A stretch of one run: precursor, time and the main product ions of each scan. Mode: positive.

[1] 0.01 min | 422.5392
149.012 100
131.002 74
167.023 40
331.949 11
151.010 11
189.006 11
98.976 11
393.988 8
336.955 7

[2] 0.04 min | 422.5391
149.012 100
131.001 94
167.023 33
119.003 11
98.972 10
373.959 9
413.973 8
415.972 8

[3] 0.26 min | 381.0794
202.060 100
381.080 21
194.071 16
193.055 12
164.937 9
171.043 8
156.037 8
223.064 7

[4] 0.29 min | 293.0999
202.060 100
129.031 33
156.037 26
138.036 19
171.042 17
120.026 16
193.054 14
239.044 12
150.036 11
165.042 11
98.976 8
147.032 8
141.030 8
157.041 6
134.023 6
111.021 5
119.018 5
184.050 5

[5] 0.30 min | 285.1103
194.071 100
223.066 26
148.048 16
185.067 16
195.072 15
163.052 14
133.042 13
241.077 12
205.056 11
142.047 11
175.045 11
202.060 11
124.037 9
130.046 9
161.029 8
139.042 8
157.051 8
157.037 7

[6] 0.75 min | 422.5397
149.012 100
131.002 65
167.023 40
262.061 37
98.975 21
321.111 13
100.992 11

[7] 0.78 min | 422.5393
149.012 100
167.022 62
131.001 48
262.060 41
112.989 22
308.998 17
321.107 15
116.985 14
331.951 14
98.974 14
179.033 14

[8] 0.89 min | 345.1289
185.115 100
345.130 44
302.125 18
284.115 11
259.121 10
132.043 10
194.066 7
186.121 7
232.106 6
327.121 5
150.055 5
134.061 4

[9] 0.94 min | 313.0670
149.013 100
131.002 86
167.022 42
239.042 17
211.029 15
193.037 13
175.030 11
149.058 8
221.037 8
195.018 7
134.997 6
180.023 6
118.999 5

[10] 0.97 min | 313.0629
149.011 100
131.002 82
167.023 51
239.045 34
175.030 18
193.020 10
211.025 10
149.061 9
177.008 8
116.986 6
240.049 6
112.995 6
150.013 5

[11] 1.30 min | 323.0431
164.984 100
148.990 37
177.021 19
261.043 18
162.991 15
206.996 15
205.016 14
146.972 13
116.963 10
163.039 10
176.985 10
134.976 8
187.002 7
161.027 7
166.985 6
203.035 6
150.969 6
88.968 6

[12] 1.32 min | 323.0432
164.985 100
148.989 30
261.040 22
205.016 14
177.021 13
231.028 11
206.998 11
163.005 9
187.006 9
116.964 9
163.039 8
146.978 8
134.974 6
203.030 6
229.020 6
144.958 6
198.044 6
141.017 5

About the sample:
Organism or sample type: Malus domestica
Mass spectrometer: maXis
Preparation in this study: Methanol-water or ethanol-water extraction with internal standards (sulfa drugs); C18 reversed-phase UHPLC, Bruker maXis Impact QTOF, positive electrospray, LC-MS/MS.
Strain: Ribston Pippin
Material: apple cider
Keywords: apple cider
Accession: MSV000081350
